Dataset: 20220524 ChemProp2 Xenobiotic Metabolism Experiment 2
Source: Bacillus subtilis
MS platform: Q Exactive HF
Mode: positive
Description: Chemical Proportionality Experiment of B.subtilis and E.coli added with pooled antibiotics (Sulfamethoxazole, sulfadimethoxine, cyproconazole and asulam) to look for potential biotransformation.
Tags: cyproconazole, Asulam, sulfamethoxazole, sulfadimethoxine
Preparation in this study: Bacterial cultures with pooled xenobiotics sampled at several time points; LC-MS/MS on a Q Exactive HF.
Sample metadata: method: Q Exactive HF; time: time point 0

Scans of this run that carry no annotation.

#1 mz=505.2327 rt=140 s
52.9853: 29
84.9602: 678
102.9705: 101
179.9270: 30
224.8597: 61
267.1012: 63
285.1115: 343
295.0976: 99
303.1211: 275
313.1067: 999
313.1478: 55
320.1138: 32
331.1178: 370
336.1225: 54

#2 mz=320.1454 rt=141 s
74.0970: 59
115.1300: 40
193.1334: 341
224.8513: 110
251.1245: 113
269.1336: 214
279.1198: 66
287.1456: 457
297.1293: 999
315.1393: 706
320.1495: 48

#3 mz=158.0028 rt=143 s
72.0813: 37
78.9975: 84
95.0495: 25
97.0079: 353
106.9921: 221
113.0599: 35
125.0025: 999
130.0648: 31
148.0182: 38

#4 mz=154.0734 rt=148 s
57.0216: 25
70.0657: 911
98.0476: 25
112.0269: 96
113.9637: 20
126.0788: 64
129.0599: 19
130.0675: 21
136.0761: 19
137.0710: 36
152.0634: 24
154.0736: 999

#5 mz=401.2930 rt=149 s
62.0664: 61
74.0970: 999
85.0436: 52
138.0828: 56
178.8454: 59
183.1623: 147
221.1877: 191
221.2134: 74
339.1596: 148

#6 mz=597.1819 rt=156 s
221.1589: 27
288.0706: 23
343.0765: 999
353.0608: 138
371.0715: 54
569.1859: 107

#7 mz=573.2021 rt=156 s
84.9598: 20
224.8717: 29
283.0747: 68
301.0455: 33
301.0854: 999
319.0524: 22
319.0959: 570
324.1006: 32
329.0804: 331
347.0919: 95

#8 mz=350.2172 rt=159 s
57.0705: 101
74.0970: 999
91.9926: 45
98.0443: 48
132.0548: 67
214.1540: 56
219.7492: 102

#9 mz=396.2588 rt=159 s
57.0705: 110
74.0970: 999
129.4609: 22
219.3356: 144
219.3612: 45
318.7309: 21

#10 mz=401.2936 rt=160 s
74.0970: 999
91.0674: 53
183.1617: 149
223.2091: 99
223.2338: 111

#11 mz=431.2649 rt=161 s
57.0703: 105
74.0970: 999
78.0105: 50
83.9128: 56
207.8605: 52
224.8500: 114
224.8698: 60
312.1697: 95
399.1745: 78

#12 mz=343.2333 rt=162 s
57.0703: 100
74.0969: 999
204.3197: 26
220.4478: 161
267.0977: 26

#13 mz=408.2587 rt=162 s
52.6215: 50
53.2809: 56
57.0705: 124
74.0969: 999
83.3206: 51
84.2206: 61
155.7242: 55
220.2396: 324
374.5789: 63

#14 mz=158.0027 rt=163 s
72.0814: 46
78.9976: 84
95.0494: 28
97.0079: 387
106.9922: 260
112.0758: 26
113.0598: 50
125.0025: 999
130.0648: 61
148.0182: 43

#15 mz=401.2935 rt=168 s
62.3104: 54
62.6462: 63
72.8251: 61
74.0969: 999
97.6006: 65
183.1627: 138
219.5058: 420

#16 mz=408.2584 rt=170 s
57.0704: 101
74.0969: 999
224.1719: 128
258.8406: 41

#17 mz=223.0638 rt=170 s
123.0811: 359
147.0331: 234
205.1331: 999
223.0639: 460

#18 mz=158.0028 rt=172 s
72.0813: 39
78.9975: 87
95.0497: 24
97.0080: 370
106.9923: 218
113.0599: 42
125.0026: 999
130.0651: 30
148.0186: 41

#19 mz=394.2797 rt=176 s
57.0705: 110
74.0970: 999
80.9627: 26
100.0548: 25
162.0744: 29
221.1224: 101
334.7352: 25
345.7335: 28

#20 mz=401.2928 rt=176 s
60.9742: 46
74.0969: 999
183.1619: 110
222.2823: 104
266.0013: 58
274.8863: 71

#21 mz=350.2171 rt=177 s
57.0705: 100
74.0970: 999
120.0809: 48
130.0650: 101
132.0547: 27
157.0755: 43
158.0600: 55
175.0862: 86
215.0842: 30
216.0864: 28
223.0198: 85
327.1284: 109
332.1383: 34
345.0906: 69

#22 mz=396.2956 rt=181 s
57.0707: 100
74.0970: 999
110.8901: 52
139.9181: 56
268.1306: 52
303.3255: 86
370.8065: 52
376.2192: 56

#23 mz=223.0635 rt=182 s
67.0552: 316
83.0608: 350
91.0579: 500
93.0537: 340
107.0863: 356
123.0807: 999
141.1279: 713
177.1376: 525
195.1491: 680
205.1340: 785
223.0635: 727

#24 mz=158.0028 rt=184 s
72.0814: 37
78.9975: 92
95.0495: 23
97.0079: 359
106.9922: 218
113.0599: 23
125.0026: 999
130.0653: 21
148.0186: 37

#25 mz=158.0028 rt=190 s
72.0813: 40
78.9976: 77
95.0495: 23
97.0080: 359
106.9922: 220
113.0599: 40
125.0026: 999
130.0654: 26
148.0182: 43

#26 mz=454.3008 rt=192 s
57.0704: 102
74.0970: 999
101.8615: 21
138.0554: 21
176.9326: 21
205.7800: 25

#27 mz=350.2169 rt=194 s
57.0705: 107
71.9578: 27
74.0970: 999
130.0652: 40
132.0555: 42
176.8947: 32
218.8756: 290
234.8403: 37
263.1935: 41
269.1518: 31
303.3196: 43
321.3018: 27
347.8217: 32

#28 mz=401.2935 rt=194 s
66.9352: 51
74.0969: 999
123.0506: 55
137.9905: 43
161.1220: 51
183.1619: 113
206.0493: 50
303.3294: 106

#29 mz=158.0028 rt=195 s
72.0813: 39
78.9975: 86
97.0079: 355
106.9922: 240
113.0601: 41
125.0026: 999
130.0648: 23
148.0185: 40

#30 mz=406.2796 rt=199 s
57.0705: 109
74.0970: 999
121.1648: 35
154.8515: 36
303.3261: 58
394.4264: 38

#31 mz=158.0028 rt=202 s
72.0814: 39
78.9975: 87
97.0079: 354
106.9921: 213
113.0599: 39
125.0025: 999
148.0183: 46

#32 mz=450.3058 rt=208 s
57.0704: 92
74.0970: 999
203.8405: 52
218.0947: 371
218.1213: 140
303.3407: 82

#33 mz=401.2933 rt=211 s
59.9582: 54
65.9215: 55
65.9338: 62
74.0969: 999
173.8081: 67
183.1609: 110
220.1418: 389

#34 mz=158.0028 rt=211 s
72.0815: 39
78.9975: 101
97.0079: 349
106.9921: 213
113.0597: 27
125.0025: 999
148.0184: 39

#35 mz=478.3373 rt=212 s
57.0706: 119
74.0970: 999
97.0649: 51
123.0810: 71
224.1879: 119
377.3692: 67

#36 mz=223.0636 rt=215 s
91.0575: 206
123.0808: 425
219.8598: 999
223.0621: 257

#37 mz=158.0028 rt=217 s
72.0813: 38
78.9975: 79
95.0495: 22
97.0079: 349
106.9921: 222
112.0757: 22
113.0601: 29
125.0025: 999
148.0182: 41

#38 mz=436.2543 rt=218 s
57.0704: 125
74.0970: 999
121.0247: 48
224.8722: 143
251.7901: 45
362.8760: 50

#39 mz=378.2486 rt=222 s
57.0704: 104
65.9105: 28
73.0498: 32
73.9714: 29
74.0970: 999
95.1197: 35
174.9685: 35
202.1799: 33
210.9967: 35
303.3278: 33

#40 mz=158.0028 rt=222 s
72.0813: 37
78.9974: 84
95.0495: 25
97.0079: 351
106.9921: 195
112.0756: 23
113.0599: 35
125.0025: 999
148.0187: 36

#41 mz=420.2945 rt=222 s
57.0705: 145
71.0862: 49
74.0970: 999
85.1011: 29
92.0038: 27
150.0258: 27
219.0538: 90
219.0810: 159
303.3426: 36

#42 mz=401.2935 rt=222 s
74.0970: 999
183.1611: 120
202.8203: 58
219.0277: 385
219.0544: 148
356.8249: 57

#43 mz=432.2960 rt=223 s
57.0707: 114
74.0969: 999
224.8729: 140
323.3650: 59

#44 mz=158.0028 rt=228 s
72.0813: 38
78.9974: 83
97.0079: 353
106.9922: 228
113.0600: 41
125.0025: 999
148.0181: 47

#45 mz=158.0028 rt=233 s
72.0813: 41
78.9975: 91
97.0079: 356
106.9921: 225
113.0598: 35
125.0025: 999
148.0183: 47

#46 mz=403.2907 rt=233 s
74.0970: 999
120.8331: 58
122.9598: 62
183.1615: 111
218.8511: 647
285.8679: 63
303.3330: 126

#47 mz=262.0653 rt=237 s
81.0131: 41
97.0076: 54
106.9924: 90
107.0854: 32
125.0025: 269
133.0649: 193
137.0791: 24
195.0590: 23
213.0695: 147
229.0648: 58
239.0491: 109
257.0596: 999
257.0911: 37

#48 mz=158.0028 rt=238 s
72.0814: 44
78.9975: 98
95.0494: 21
97.0079: 348
106.9921: 242
113.0599: 38
125.0025: 999
148.0181: 47

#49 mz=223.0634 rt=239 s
69.0705: 700
91.0571: 876
109.1014: 740
121.1013: 909
123.0801: 999
149.0933: 607
199.0802: 635
199.9971: 632
223.0644: 955

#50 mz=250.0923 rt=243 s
126.1268: 41
153.0043: 40
156.9981: 82
171.0137: 676
172.9930: 120
181.0757: 248
185.0303: 69
199.0448: 528
209.0690: 86
227.0786: 999

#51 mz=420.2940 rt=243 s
57.0706: 139
70.0980: 25
71.0860: 35
74.0970: 999
97.0649: 30
99.0447: 31
149.0231: 58
196.1365: 25
220.1445: 145
271.3376: 26

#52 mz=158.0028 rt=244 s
72.0814: 37
78.9975: 94
95.0496: 20
97.0079: 387
106.9922: 224
113.0599: 41
125.0026: 999
148.0184: 41

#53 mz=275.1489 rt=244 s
156.9982: 94
171.0137: 999
172.9925: 117
185.0300: 54
199.0452: 537
209.0666: 49
219.0683: 394
227.0761: 533
233.1010: 42
234.0623: 44
247.1157: 64
275.1492: 195

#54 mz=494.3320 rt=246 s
57.0704: 111
74.0969: 999
99.0443: 42
114.0639: 32
218.1381: 368
293.9341: 31
303.3131: 43
336.1758: 29

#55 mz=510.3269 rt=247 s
57.0704: 53
67.8920: 41
74.0970: 999
198.1994: 37
303.3198: 56
337.0480: 37
458.4616: 42

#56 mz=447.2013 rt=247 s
66.0555: 62
74.0970: 211
91.0578: 68
119.0859: 68
133.0661: 54
149.0596: 999
155.8189: 51
284.7096: 53
311.8697: 57

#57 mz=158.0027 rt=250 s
72.0813: 44
78.9975: 92
95.0496: 28
97.0079: 361
106.9922: 221
113.0599: 43
125.0025: 999
148.0184: 32

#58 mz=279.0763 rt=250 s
69.0341: 36
124.0867: 46
133.0648: 118
149.0233: 33
204.0442: 39
205.0756: 493
219.0569: 44
233.0707: 544
251.0811: 999
251.1268: 28
253.7788: 22
279.0742: 658

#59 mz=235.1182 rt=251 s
151.0239: 123
153.0036: 108
155.0188: 461
156.9982: 139
169.0345: 895
171.0137: 999
172.9928: 86
179.0553: 65
183.0500: 266
197.0658: 830
199.0450: 459
218.2307: 98
225.0969: 702
227.0763: 248

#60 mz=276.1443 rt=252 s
151.0241: 51
155.0188: 245
156.9979: 61
169.0345: 345
171.0138: 467
181.0349: 37
183.0500: 217
197.0660: 578
199.0452: 386
207.0868: 61
224.8745: 62
225.0971: 999
227.0764: 361
253.1283: 713

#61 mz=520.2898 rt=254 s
55.9139: 58
57.0704: 164
67.0275: 48
67.9837: 51
74.0970: 999
82.9686: 63
105.8725: 56
203.9749: 55
224.8837: 139
366.3914: 68
503.8710: 65

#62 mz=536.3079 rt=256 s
57.0706: 114
74.0969: 999
106.9509: 50
218.1945: 575
246.9008: 63
303.3312: 80
332.3369: 59

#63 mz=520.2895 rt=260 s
57.0704: 87
65.0424: 50
74.0970: 999
217.9545: 232
217.9812: 503
270.7777: 58
303.3381: 112
387.2336: 63
463.2487: 55

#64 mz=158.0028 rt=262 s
57.0705: 68
72.0813: 41
78.9976: 88
97.0079: 363
102.0916: 161
106.9922: 213
113.0598: 43
125.0025: 999
148.0180: 42

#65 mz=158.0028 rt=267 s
57.0706: 22
72.0812: 41
78.9975: 89
95.0494: 21
97.0079: 367
102.0915: 42
106.9922: 228
113.0596: 40
125.0026: 999
148.0185: 48

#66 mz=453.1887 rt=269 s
155.0705: 121
193.0492: 109
221.2393: 367
453.1865: 999

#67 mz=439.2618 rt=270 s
57.0705: 78
74.0970: 999
240.1567: 77
303.3254: 128

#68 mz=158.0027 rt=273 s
72.0812: 46
78.9975: 83
95.0496: 21
97.0079: 397
102.0917: 41
106.9921: 234
113.0596: 41
125.0025: 999
148.0184: 36

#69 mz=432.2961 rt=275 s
52.9572: 55
57.0702: 75
74.0970: 999
223.2736: 185
242.2682: 58
376.9374: 74
417.1028: 71

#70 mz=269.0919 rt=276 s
69.0701: 49
94.9293: 41
95.0704: 42
95.0852: 45
96.0655: 43
163.1224: 89
191.1175: 999
195.0910: 41
196.0755: 90
206.9370: 42
224.8800: 97
241.0967: 697
256.9520: 51
269.0924: 320

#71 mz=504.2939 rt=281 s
57.0705: 108
74.0970: 999
119.0867: 43
224.8871: 138
439.0554: 45

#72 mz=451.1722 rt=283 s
51.9503: 59
92.8829: 60
224.1904: 117
224.2155: 148
230.1641: 66
403.3055: 68
451.1725: 999

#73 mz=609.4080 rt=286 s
72.0120: 14
215.0889: 48
220.2350: 40
220.2622: 46
303.3289: 17
354.1878: 150
394.2189: 13
395.2167: 21
410.2867: 327
480.2894: 61
554.3547: 16
576.3863: 55
577.3820: 48
609.4080: 999

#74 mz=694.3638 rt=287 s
57.0705: 127
74.0969: 999
219.1066: 188
303.3386: 30
344.0172: 21

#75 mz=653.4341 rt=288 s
186.0646: 51
231.2255: 46
259.1129: 51
303.3390: 37
316.0126: 38
398.2133: 124
454.3129: 373
524.3176: 89
621.4088: 73
623.2847: 41
653.4336: 999

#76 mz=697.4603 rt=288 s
52.0690: 26
153.9663: 28
262.0535: 29
266.2789: 33
303.1409: 84
303.3114: 39
372.7761: 28
373.7513: 28
442.2411: 167
498.3396: 434
568.3462: 98
664.4399: 88
665.4326: 64
697.4600: 999

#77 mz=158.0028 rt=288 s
72.0813: 49
78.9976: 77
95.0492: 21
97.0079: 371
102.0915: 30
106.9921: 232
113.0598: 43
125.0025: 999
148.0181: 47

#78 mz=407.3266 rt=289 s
58.0658: 140
74.0968: 76
83.0498: 50
102.8601: 39
112.0768: 38
119.0293: 45
208.1331: 108
224.2013: 397
237.1311: 50
407.3266: 999

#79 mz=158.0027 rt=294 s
72.0813: 47
78.9975: 88
97.0078: 371
102.0916: 30
106.9921: 225
113.0599: 51
125.0025: 999
148.0184: 49

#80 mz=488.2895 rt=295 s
57.0705: 119
74.0969: 999
129.9742: 39
224.8796: 108
307.0872: 41
313.0945: 69

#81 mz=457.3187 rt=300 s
58.0659: 197
81.0706: 70
92.0263: 59
109.0644: 47
133.0648: 237
218.0939: 151
218.8316: 386
258.1240: 53
274.1931: 276
303.3111: 45
356.2401: 69
457.3186: 999

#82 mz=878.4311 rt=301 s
67.9934: 25
69.0339: 54
81.0337: 25
105.0700: 25
129.0556: 29
133.0647: 999
151.0759: 30
218.2003: 285
233.9524: 28
279.1222: 61
297.1328: 398
325.0177: 26
340.1326: 26
385.8281: 31

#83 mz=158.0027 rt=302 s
72.0814: 49
78.9975: 92
95.0492: 23
97.0079: 357
102.0914: 21
106.9921: 235
112.0758: 20
113.0597: 48
125.0025: 999
130.0652: 25
148.0187: 45

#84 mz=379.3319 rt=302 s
58.0657: 104
83.0495: 40
196.2057: 309
239.2172: 40
303.3248: 61
306.2424: 77
379.3317: 999

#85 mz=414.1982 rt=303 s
74.0969: 163
80.9893: 41
83.0494: 47
96.0737: 35
133.0647: 999
134.0682: 480
210.8791: 49
303.3147: 73
410.9663: 45

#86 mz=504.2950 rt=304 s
57.0705: 118
74.0969: 999
133.0647: 120
303.3278: 21

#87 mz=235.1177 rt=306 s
151.0240: 148
153.0032: 130
155.0188: 467
156.9982: 133
169.0345: 857
171.0137: 999
172.9930: 99
179.0552: 95
183.0501: 290
197.0657: 859
199.0449: 492
207.0863: 79
225.0969: 762
227.0762: 299

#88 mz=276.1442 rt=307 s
151.0238: 52
155.0188: 259
156.9981: 60
169.0344: 405
171.0137: 509
183.0501: 207
197.0657: 647
199.0449: 424
207.0865: 70
211.0813: 53
225.0968: 999
227.0761: 339
235.1176: 58
253.1280: 856

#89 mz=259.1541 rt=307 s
153.0032: 86
155.0190: 419
156.9982: 235
169.0346: 537
171.0138: 999
172.9933: 183
179.0559: 110
181.0342: 126
183.0500: 248
197.0658: 369
199.0452: 419
225.0971: 293
227.0763: 312
253.1274: 81

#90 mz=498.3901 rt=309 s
57.5495: 31
71.6885: 32
74.0968: 92
78.5972: 36
84.6193: 32
111.2005: 33
118.0864: 999
186.4269: 41
211.6891: 38
218.7224: 101
218.7488: 263

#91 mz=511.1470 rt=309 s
80.9482: 144
220.2122: 276
232.1452: 58
376.4107: 60
453.1877: 999
